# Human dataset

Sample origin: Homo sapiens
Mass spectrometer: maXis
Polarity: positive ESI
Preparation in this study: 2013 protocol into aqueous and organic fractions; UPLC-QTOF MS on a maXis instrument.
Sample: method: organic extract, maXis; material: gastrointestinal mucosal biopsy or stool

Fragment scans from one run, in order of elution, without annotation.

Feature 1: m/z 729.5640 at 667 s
{184.069 / 100 | 185.072 / 5 | 337.265 / 20 | 338.267 / 6 | 339.280 / 16 | 340.283 / 5 | 390.264 / 3 | 392.281 / 5}

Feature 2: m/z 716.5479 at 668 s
{184.069 / 61 | 252.262 / 21 | 253.265 / 4 | 264.263 / 100 | 265.265 / 21 | 272.252 / 5 | 282.272 / 15 | 506.480 / 7 | 507.482 / 3 | 518.480 / 22 | 519.483 / 9 | 520.493 / 5 | 536.489 / 14 | 537.493 / 5 | 698.536 / 6}

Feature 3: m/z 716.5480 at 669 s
{184.069 / 56 | 252.262 / 22 | 253.265 / 4 | 264.262 / 100 | 265.265 / 17 | 272.251 / 5 | 282.272 / 11 | 506.479 / 8 | 507.481 / 3 | 518.479 / 22 | 519.482 / 9 | 520.492 / 5 | 536.490 / 14 | 537.493 / 6 | 698.537 / 5}

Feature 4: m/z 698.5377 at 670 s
{104.104 / 5 | 124.997 / 7 | 155.007 / 5 | 184.069 / 100 | 252.261 / 5 | 264.262 / 47 | 265.262 / 8 | 266.280 / 5 | 279.262 / 5 | 282.271 / 10 | 311.250 / 5 | 313.272 / 8 | 334.338 / 5 | 339.281 / 44 | 364.248 / 13 | 390.268 / 5 | 506.349 / 5 | 518.479 / 13 | 519.480 / 5 | 520.497 / 6 | 536.487 / 6 | 622.009 / 8}

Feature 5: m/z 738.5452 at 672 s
{119.084 / 3 | 120.962 / 3 | 129.053 / 6 | 146.982 / 10 | 184.073 / 91 | 185.076 / 8 | 186.078 / 5 | 279.267 / 6 | 341.308 / 4 | 375.253 / 9 | 537.517 / 5 | 557.519 / 3 | 576.494 / 3 | 599.502 / 5 | 601.515 / 4 | 683.500 / 9 | 735.572 / 3 | 738.544 / 100}

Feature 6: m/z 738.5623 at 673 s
{125.003 / 4 | 129.057 / 4 | 139.072 / 4 | 146.985 / 4 | 184.077 / 100 | 185.079 / 14 | 189.162 / 4 | 236.243 / 4 | 264.274 / 5 | 266.303 / 4 | 341.309 / 4 | 375.262 / 7 | 484.331 / 4 | 537.533 / 6 | 556.514 / 5 | 557.515 / 6 | 597.491 / 4 | 599.512 / 7 | 601.530 / 10 | 683.512 / 8 | 735.580 / 8 | 738.562 / 90}

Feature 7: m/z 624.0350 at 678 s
{393.973 / 3 | 415.974 / 4 | 455.989 / 4 | 475.997 / 4 | 477.993 / 6 | 540.008 / 15 | 558.019 / 5 | 622.033 / 100 | 624.038 / 3}

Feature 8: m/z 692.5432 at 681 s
{184.080 / 100 | 185.082 / 14 | 282.287 / 23 | 283.292 / 8 | 313.284 / 7 | 692.541 / 5}

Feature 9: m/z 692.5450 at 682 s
{184.080 / 100 | 185.084 / 8 | 282.290 / 36 | 283.294 / 12 | 300.297 / 3 | 313.283 / 9 | 341.314 / 4 | 692.548 / 7}

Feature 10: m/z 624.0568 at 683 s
{393.984 / 3 | 456.004 / 3 | 476.011 / 3 | 478.004 / 7 | 540.025 / 12 | 558.035 / 4 | 622.051 / 100}

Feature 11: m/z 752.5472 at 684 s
{119.087 / 3 | 146.981 / 24 | 147.116 / 5 | 184.072 / 100 | 185.076 / 21 | 186.076 / 11 | 203.177 / 7 | 287.233 / 3 | 294.315 / 5 | 307.295 / 5 | 361.270 / 45 | 362.275 / 14 | 389.301 / 6 | 392.290 / 10 | 393.294 / 3 | 547.466 / 5 | 569.450 / 9 | 611.535 / 7 | 613.547 / 7 | 614.550 / 3 | 693.440 / 9 | 707.498 / 3}

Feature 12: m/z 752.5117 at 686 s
{105.063 / 5 | 124.992 / 4 | 133.095 / 4 | 146.974 / 14 | 147.107 / 4 | 184.063 / 100 | 185.066 / 22 | 186.066 / 8 | 203.168 / 4 | 294.299 / 7 | 307.282 / 8 | 330.258 / 5 | 361.252 / 37 | 362.256 / 13 | 389.280 / 4 | 392.273 / 10 | 569.422 / 7 | 611.508 / 5 | 613.517 / 12 | 693.408 / 4 | 749.576 / 4 | 750.494 / 4}

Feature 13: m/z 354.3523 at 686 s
{90.886 / 3 | 93.874 / 3 | 96.076 / 4 | 100.068 / 3 | 102.084 / 3 | 104.107 / 3 | 116.099 / 4 | 124.993 / 11 | 131.829 / 3 | 158.142 / 3 | 166.059 / 3 | 170.992 / 3 | 184.064 / 26 | 210.146 / 3 | 214.202 / 3 | 230.125 / 6 | 256.259 / 3 | 264.254 / 9 | 284.278 / 34 | 285.281 / 9 | 301.127 / 3 | 354.353 / 100}

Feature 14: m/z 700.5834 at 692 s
{121.104 / 4 | 184.077 / 54 | 252.272 / 12 | 264.274 / 100 | 265.278 / 20 | 266.283 / 3 | 282.284 / 14 | 311.263 / 3 | 339.296 / 17 | 502.507 / 7 | 520.518 / 15 | 521.523 / 4 | 563.552 / 4 | 682.572 / 5 | 683.577 / 4}

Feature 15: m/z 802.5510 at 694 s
{146.984 / 13 | 184.077 / 100 | 185.081 / 7 | 597.498 / 3 | 619.481 / 21 | 620.484 / 9 | 743.475 / 13 | 744.480 / 6 | 802.551 / 15}

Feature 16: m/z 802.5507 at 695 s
{146.985 / 15 | 184.078 / 100 | 185.081 / 9 | 597.499 / 4 | 619.482 / 22 | 620.485 / 11 | 621.488 / 4 | 743.476 / 16 | 744.479 / 6 | 802.549 / 16}

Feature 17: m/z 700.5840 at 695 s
{125.002 / 6 | 184.077 / 100 | 219.214 / 4 | 252.273 / 13 | 253.276 / 7 | 264.274 / 100 | 265.276 / 15 | 282.285 / 17 | 283.289 / 4 | 311.262 / 5 | 313.279 / 10 | 339.296 / 34 | 340.301 / 6 | 364.266 / 7 | 502.512 / 5 | 504.521 / 5 | 520.518 / 22 | 521.520 / 6 | 561.533 / 5 | 563.557 / 9 | 682.572 / 5 | 683.576 / 4}

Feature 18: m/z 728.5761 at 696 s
{111.118 / 4 | 121.103 / 5 | 125.003 / 4 | 133.103 / 4 | 135.121 / 5 | 155.015 / 5 | 184.078 / 100 | 185.080 / 7 | 264.277 / 6 | 294.323 / 8 | 305.292 / 4 | 307.307 / 10 | 308.305 / 4 | 337.282 / 82 | 338.285 / 14 | 339.297 / 49 | 340.301 / 15 | 390.287 / 6 | 392.304 / 13 | 587.553 / 8 | 589.572 / 5 | 591.550 / 4}

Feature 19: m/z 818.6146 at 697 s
{125.003 / 4 | 184.078 / 100 | 185.082 / 12 | 277.114 / 4 | 633.595 / 11 | 634.599 / 5 | 759.547 / 4 | 760.550 / 3 | 818.621 / 5}

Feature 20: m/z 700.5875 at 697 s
{184.078 / 100 | 185.080 / 3 | 264.276 / 34 | 265.278 / 10 | 282.287 / 6 | 313.278 / 9 | 339.297 / 27 | 340.305 / 6 | 364.270 / 5 | 520.520 / 7 | 563.554 / 4}

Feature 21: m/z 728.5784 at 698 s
{121.105 / 8 | 155.017 / 5 | 184.078 / 100 | 185.080 / 7 | 247.248 / 5 | 263.242 / 5 | 264.276 / 9 | 294.322 / 6 | 307.308 / 10 | 308.306 / 5 | 337.283 / 90 | 338.285 / 27 | 339.298 / 56 | 340.303 / 9 | 341.306 / 5 | 390.286 / 9 | 392.303 / 24 | 393.312 / 5 | 587.552 / 8 | 588.560 / 6 | 589.565 / 6 | 591.553 / 6}

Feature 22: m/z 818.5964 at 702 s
{146.982 / 6 | 184.074 / 100 | 185.077 / 12 | 186.079 / 5 | 630.560 / 3 | 633.582 / 11 | 634.584 / 7 | 635.541 / 3 | 759.527 / 7 | 760.534 / 3 | 818.607 / 4}

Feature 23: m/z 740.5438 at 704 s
{109.104 / 5 | 121.106 / 5 | 135.121 / 5 | 146.986 / 5 | 147.121 / 6 | 149.135 / 7 | 164.015 / 5 | 184.079 / 100 | 247.246 / 5 | 263.247 / 8 | 265.261 / 6 | 306.286 / 7 | 313.285 / 5 | 337.286 / 10 | 597.502 / 8 | 599.519 / 43 | 600.521 / 21 | 601.536 / 21 | 602.537 / 10 | 603.551 / 30 | 683.524 / 7 | 684.518 / 6}

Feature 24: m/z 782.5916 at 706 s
{125.003 / 4 | 184.080 / 100 | 185.082 / 10 | 782.588 / 10}

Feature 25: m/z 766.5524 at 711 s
{146.985 / 20 | 164.011 / 5 | 184.078 / 100 | 185.081 / 6 | 186.085 / 3 | 341.313 / 4 | 561.500 / 5 | 562.499 / 3 | 563.554 / 6 | 583.484 / 14 | 584.486 / 4 | 623.519 / 10 | 624.517 / 5 | 625.529 / 4 | 627.548 / 8 | 707.478 / 6 | 708.481 / 5 | 709.527 / 12 | 710.532 / 5 | 766.549 / 12}

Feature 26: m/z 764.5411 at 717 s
{146.985 / 3 | 184.079 / 100 | 185.082 / 7 | 623.518 / 32 | 624.521 / 13 | 625.528 / 4}

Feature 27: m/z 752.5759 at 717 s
{109.103 / 4 | 146.986 / 6 | 184.078 / 100 | 185.081 / 7 | 186.083 / 3 | 203.185 / 4 | 269.233 / 4 | 294.322 / 4 | 307.309 / 6 | 313.284 / 4 | 339.297 / 4 | 361.282 / 25 | 362.285 / 9 | 363.296 / 5 | 392.302 / 6 | 570.535 / 13 | 571.535 / 4 | 611.554 / 4 | 613.566 / 3 | 694.529 / 11 | 695.533 / 5}

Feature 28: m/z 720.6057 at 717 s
{125.002 / 4 | 184.078 / 100 | 185.081 / 5 | 359.268 / 7 | 577.532 / 18 | 578.534 / 10 | 720.605 / 4}

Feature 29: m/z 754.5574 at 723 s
{95.088 / 3 | 119.088 / 4 | 146.986 / 78 | 184.079 / 100 | 185.080 / 3 | 294.324 / 4 | 307.306 / 4 | 361.283 / 23 | 362.287 / 5 | 363.299 / 6 | 392.305 / 7 | 439.235 / 3 | 441.247 / 4 | 549.502 / 24 | 550.507 / 9 | 570.535 / 6 | 571.484 / 36 | 572.489 / 13 | 613.573 / 4 | 695.481 / 29 | 696.484 / 15 | 754.555 / 45}

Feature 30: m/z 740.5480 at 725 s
{109.105 / 4 | 119.089 / 4 | 133.105 / 4 | 147.121 / 3 | 184.080 / 21 | 203.186 / 10 | 239.246 / 6 | 269.234 / 3 | 313.284 / 42 | 314.288 / 10 | 330.290 / 7 | 361.289 / 5 | 599.524 / 100 | 600.527 / 40 | 601.530 / 10 | 603.554 / 15}

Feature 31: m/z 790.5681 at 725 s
{125.003 / 3 | 184.080 / 100 | 185.083 / 6 | 265.262 / 4 | 339.301 / 4 | 603.554 / 4 | 605.567 / 5 | 649.541 / 41 | 650.544 / 20 | 651.547 / 5}

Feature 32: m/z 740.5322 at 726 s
{109.102 / 3 | 119.087 / 4 | 133.102 / 4 | 184.075 / 15 | 203.182 / 8 | 239.240 / 8 | 269.230 / 3 | 313.278 / 46 | 314.281 / 11 | 330.283 / 7 | 361.278 / 3 | 367.289 / 4 | 599.511 / 100 | 600.514 / 39 | 601.518 / 10 | 603.541 / 13}

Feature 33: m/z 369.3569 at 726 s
{95.087 / 18 | 105.071 / 22 | 107.086 / 17 | 109.102 / 31 | 119.087 / 23 | 121.102 / 14 | 123.118 / 12 | 133.102 / 31 | 135.118 / 30 | 145.102 / 16 | 147.119 / 100 | 149.134 / 26 | 159.119 / 16 | 161.135 / 76 | 163.151 / 13 | 175.150 / 37 | 189.166 / 14 | 201.167 / 12 | 203.182 / 15 | 215.182 / 21 | 259.246 / 11 | 369.357 / 42}

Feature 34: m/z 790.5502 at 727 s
{184.076 / 100 | 185.079 / 9 | 186.080 / 3 | 265.258 / 3 | 339.292 / 5 | 603.542 / 8 | 604.542 / 3 | 605.557 / 6 | 606.564 / 3 | 649.527 / 21 | 650.530 / 13 | 651.532 / 4}

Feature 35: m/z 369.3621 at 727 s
{95.088 / 18 | 105.072 / 26 | 107.089 / 19 | 109.104 / 31 | 119.089 / 27 | 121.104 / 17 | 123.121 / 17 | 131.088 / 11 | 133.105 / 31 | 135.120 / 32 | 145.105 / 13 | 147.121 / 100 | 148.124 / 12 | 149.136 / 21 | 159.120 / 14 | 161.137 / 65 | 175.154 / 33 | 187.153 / 11 | 201.169 / 13 | 215.185 / 22 | 259.249 / 13 | 369.361 / 35}

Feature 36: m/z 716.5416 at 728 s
{95.088 / 3 | 109.104 / 4 | 123.120 / 5 | 137.135 / 4 | 184.077 / 8 | 239.243 / 6 | 263.244 / 6 | 264.246 / 4 | 306.287 / 6 | 313.283 / 8 | 337.283 / 7 | 339.297 / 4 | 575.519 / 100 | 576.521 / 41 | 577.527 / 13 | 578.533 / 5}

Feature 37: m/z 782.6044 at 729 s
{125.005 / 16 | 184.085 / 100 | 185.085 / 53 | 186.086 / 6 | 782.603 / 31}

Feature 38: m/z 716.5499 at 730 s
{109.105 / 5 | 123.122 / 6 | 184.081 / 10 | 239.245 / 7 | 263.249 / 7 | 306.291 / 5 | 313.286 / 5 | 337.286 / 5 | 339.300 / 3 | 575.525 / 100 | 576.530 / 34 | 577.534 / 12 | 578.539 / 3}

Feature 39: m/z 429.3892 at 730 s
{135.086 / 9 | 147.145 / 8 | 149.102 / 20 | 161.137 / 8 | 163.118 / 35 | 165.097 / 100 | 177.098 / 30 | 177.138 / 16 | 179.122 / 13 | 186.108 / 10 | 191.116 / 33 | 201.136 / 10 | 203.122 / 11 | 205.130 / 23 | 205.168 / 13 | 206.131 / 8 | 216.156 / 10 | 233.165 / 11 | 284.179 / 8 | 331.267 / 12 | 414.362 / 15 | 429.389 / 17}

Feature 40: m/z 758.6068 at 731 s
{125.006 / 6 | 184.085 / 100 | 185.086 / 19 | 758.605 / 21}

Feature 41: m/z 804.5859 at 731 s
{146.988 / 16 | 184.082 / 100 | 277.122 / 3 | 599.529 / 4 | 621.513 / 23 | 622.515 / 8 | 745.509 / 14 | 746.513 / 7 | 804.586 / 16}

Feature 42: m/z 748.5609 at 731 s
{125.007 / 3 | 135.123 / 3 | 184.082 / 100 | 185.084 / 11 | 186.089 / 3 | 266.294 / 3 | 279.281 / 5 | 361.290 / 9 | 364.278 / 8 | 385.291 / 35 | 386.294 / 10 | 603.562 / 4 | 604.564 / 15 | 605.577 / 20 | 606.580 / 8 | 746.636 / 4}

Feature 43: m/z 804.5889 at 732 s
{125.005 / 5 | 146.988 / 10 | 184.083 / 100 | 277.124 / 4 | 621.516 / 11 | 622.515 / 4 | 745.511 / 5 | 746.515 / 3 | 804.589 / 8}

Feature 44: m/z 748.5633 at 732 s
{121.107 / 3 | 135.123 / 3 | 184.082 / 100 | 185.086 / 6 | 265.267 / 6 | 266.298 / 5 | 279.280 / 8 | 339.306 / 4 | 361.292 / 6 | 364.279 / 7 | 385.293 / 34 | 386.298 / 13 | 603.559 / 5 | 604.564 / 14 | 605.576 / 25 | 606.580 / 17 | 607.538 / 4 | 607.578 / 4 | 746.639 / 9}

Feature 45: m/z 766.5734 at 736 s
{125.006 / 3 | 146.989 / 4 | 184.082 / 100 | 185.086 / 12 | 186.088 / 6 | 203.190 / 4 | 265.264 / 3 | 330.294 / 5 | 339.306 / 18 | 340.308 / 5 | 341.321 / 3 | 625.549 / 40 | 626.552 / 18 | 627.555 / 6 | 758.602 / 4}

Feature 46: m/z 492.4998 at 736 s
{166.989 / 5 | 224.247 / 9 | 225.253 / 4 | 226.253 / 5 | 236.249 / 100 | 237.254 / 21 | 238.255 / 4 | 249.086 / 5 | 252.282 / 19 | 252.313 / 4 | 254.259 / 16 | 255.263 / 4 | 256.278 / 10 | 261.048 / 5 | 264.278 / 17 | 265.285 / 8 | 266.929 / 3 | 282.286 / 4 | 327.014 / 7 | 474.488 / 3 | 489.327 / 6 | 492.501 / 3}

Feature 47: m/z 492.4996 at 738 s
{95.080 / 5 | 124.114 / 3 | 125.137 / 4 | 135.122 / 3 | 211.232 / 4 | 224.248 / 12 | 225.249 / 5 | 229.250 / 3 | 233.036 / 5 | 236.248 / 100 | 237.251 / 34 | 238.256 / 4 | 239.243 / 3 | 252.280 / 9 | 253.276 / 3 | 254.262 / 22 | 256.277 / 7 | 264.280 / 31 | 265.284 / 4 | 282.291 / 5 | 283.299 / 3 | 301.047 / 4}

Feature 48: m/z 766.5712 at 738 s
{121.106 / 4 | 184.082 / 100 | 185.084 / 13 | 186.087 / 4 | 203.188 / 4 | 265.264 / 4 | 330.294 / 5 | 339.305 / 24 | 340.308 / 7 | 625.547 / 51 | 626.550 / 30 | 627.558 / 8 | 763.637 / 4}

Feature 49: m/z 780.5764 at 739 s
{146.986 / 16 | 184.080 / 100 | 185.082 / 5 | 575.522 / 5 | 597.504 / 11 | 598.507 / 5 | 721.501 / 9 | 722.505 / 4 | 780.577 / 13}

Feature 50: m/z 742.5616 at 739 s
{95.088 / 3 | 109.105 / 4 | 111.121 / 4 | 123.122 / 5 | 135.122 / 4 | 149.138 / 4 | 151.151 / 4 | 184.080 / 25 | 263.247 / 7 | 265.260 / 8 | 306.289 / 7 | 308.304 / 4 | 313.286 / 3 | 337.285 / 7 | 339.304 / 4 | 599.521 / 4 | 600.524 / 4 | 601.538 / 100 | 602.542 / 41 | 603.551 / 30 | 604.555 / 7 | 605.569 / 18}

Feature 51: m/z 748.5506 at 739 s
{107.089 / 3 | 109.105 / 6 | 121.106 / 3 | 184.080 / 100 | 185.083 / 7 | 247.250 / 4 | 265.262 / 5 | 266.292 / 3 | 294.325 / 3 | 308.306 / 6 | 361.284 / 10 | 385.286 / 17 | 386.287 / 5 | 603.552 / 3 | 604.553 / 12 | 605.570 / 59 | 606.573 / 26 | 607.577 / 7 | 609.546 / 4 | 746.628 / 3}

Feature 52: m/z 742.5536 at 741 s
{95.087 / 4 | 107.088 / 3 | 109.104 / 6 | 121.105 / 4 | 123.119 / 4 | 135.119 / 3 | 137.136 / 4 | 163.151 / 3 | 184.077 / 20 | 247.248 / 4 | 263.242 / 8 | 265.258 / 7 | 306.285 / 5 | 308.301 / 3 | 337.281 / 5 | 339.297 / 7 | 599.517 / 3 | 601.531 / 100 | 602.534 / 42 | 603.543 / 28 | 604.547 / 7 | 605.562 / 16}

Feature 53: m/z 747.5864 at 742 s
{109.103 / 4 | 121.102 / 5 | 123.118 / 4 | 149.135 / 3 | 184.076 / 100 | 185.080 / 7 | 247.247 / 4 | 265.257 / 8 | 267.272 / 4 | 308.300 / 6 | 310.316 / 4 | 339.295 / 7 | 341.312 / 5 | 364.265 / 4 | 385.281 / 7 | 387.297 / 6 | 602.530 / 7 | 603.540 / 24 | 604.546 / 10 | 605.560 / 76 | 606.564 / 36 | 607.569 / 8}

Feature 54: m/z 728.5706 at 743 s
{119.086 / 6 | 121.104 / 6 | 133.102 / 6 | 135.120 / 8 | 175.153 / 6 | 184.077 / 100 | 203.185 / 7 | 264.272 / 5 | 279.276 / 6 | 280.276 / 7 | 307.308 / 6 | 337.280 / 47 | 338.284 / 18 | 339.295 / 54 | 340.297 / 6 | 361.280 / 30 | 362.285 / 28 | 363.287 / 10 | 364.268 / 5 | 390.287 / 8 | 392.298 / 10 | 589.564 / 8}

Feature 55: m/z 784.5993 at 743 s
{125.002 / 5 | 184.079 / 100 | 185.080 / 15 | 784.598 / 14}

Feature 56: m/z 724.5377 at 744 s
{107.085 / 5 | 119.087 / 7 | 121.104 / 5 | 129.057 / 6 | 131.088 / 5 | 133.103 / 6 | 135.119 / 4 | 184.076 / 100 | 185.079 / 20 | 186.081 / 5 | 203.183 / 12 | 266.288 / 11 | 267.291 / 5 | 269.231 / 9 | 279.272 / 15 | 284.300 / 4 | 330.284 / 5 | 361.280 / 98 | 362.282 / 24 | 364.267 / 30 | 365.270 / 5 | 583.517 / 7}

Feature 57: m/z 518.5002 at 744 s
{121.102 / 5 | 124.829 / 3 | 137.140 / 4 | 138.131 / 4 | 142.822 / 3 | 175.042 / 4 | 250.257 / 14 | 256.281 / 4 | 262.257 / 100 | 263.260 / 28 | 264.262 / 4 | 280.263 / 21 | 281.271 / 6 | 347.150 / 3 | 500.495 / 3}

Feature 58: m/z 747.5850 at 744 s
{109.102 / 3 | 121.102 / 3 | 125.003 / 4 | 184.077 / 100 | 185.078 / 6 | 265.257 / 6 | 267.273 / 7 | 308.297 / 5 | 309.304 / 3 | 310.315 / 7 | 339.293 / 7 | 341.308 / 4 | 361.280 / 3 | 385.280 / 4 | 387.294 / 10 | 602.534 / 4 | 603.538 / 17 | 604.541 / 8 | 605.557 / 65 | 606.562 / 29 | 607.567 / 8}

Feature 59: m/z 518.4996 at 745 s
{250.255 / 18 | 251.259 / 6 | 262.256 / 100 | 263.260 / 18 | 264.266 / 4 | 280.266 / 18 | 281.272 / 4 | 500.489 / 4}

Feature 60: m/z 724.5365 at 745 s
{119.087 / 9 | 121.102 / 7 | 131.087 / 4 | 133.103 / 6 | 135.119 / 6 | 147.118 / 4 | 161.134 / 5 | 184.076 / 38 | 185.078 / 9 | 203.182 / 12 | 266.287 / 9 | 269.230 / 8 | 279.271 / 17 | 330.284 / 6 | 361.279 / 100 | 362.282 / 25 | 363.285 / 4 | 364.265 / 26 | 365.269 / 5 | 438.304 / 4 | 583.516 / 10 | 584.517 / 4}

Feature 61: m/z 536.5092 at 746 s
{250.256 / 12 | 262.256 / 100 | 263.260 / 18 | 264.269 / 6 | 280.268 / 19 | 281.269 / 4}

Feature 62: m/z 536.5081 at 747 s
{135.118 / 4 | 236.240 / 6 | 250.254 / 12 | 251.263 / 4 | 262.255 / 100 | 263.260 / 19 | 264.270 / 17 | 265.273 / 5 | 280.266 / 18 | 281.266 / 5 | 282.281 / 3 | 500.486 / 3}

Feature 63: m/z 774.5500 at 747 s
{135.116 / 4 | 164.010 / 3 | 184.075 / 100 | 185.078 / 11 | 186.082 / 3 | 337.275 / 5 | 339.293 / 9 | 385.279 / 20 | 386.281 / 8 | 387.286 / 4 | 390.282 / 4 | 631.568 / 18 | 632.575 / 4 | 633.574 / 3 | 772.623 / 5}
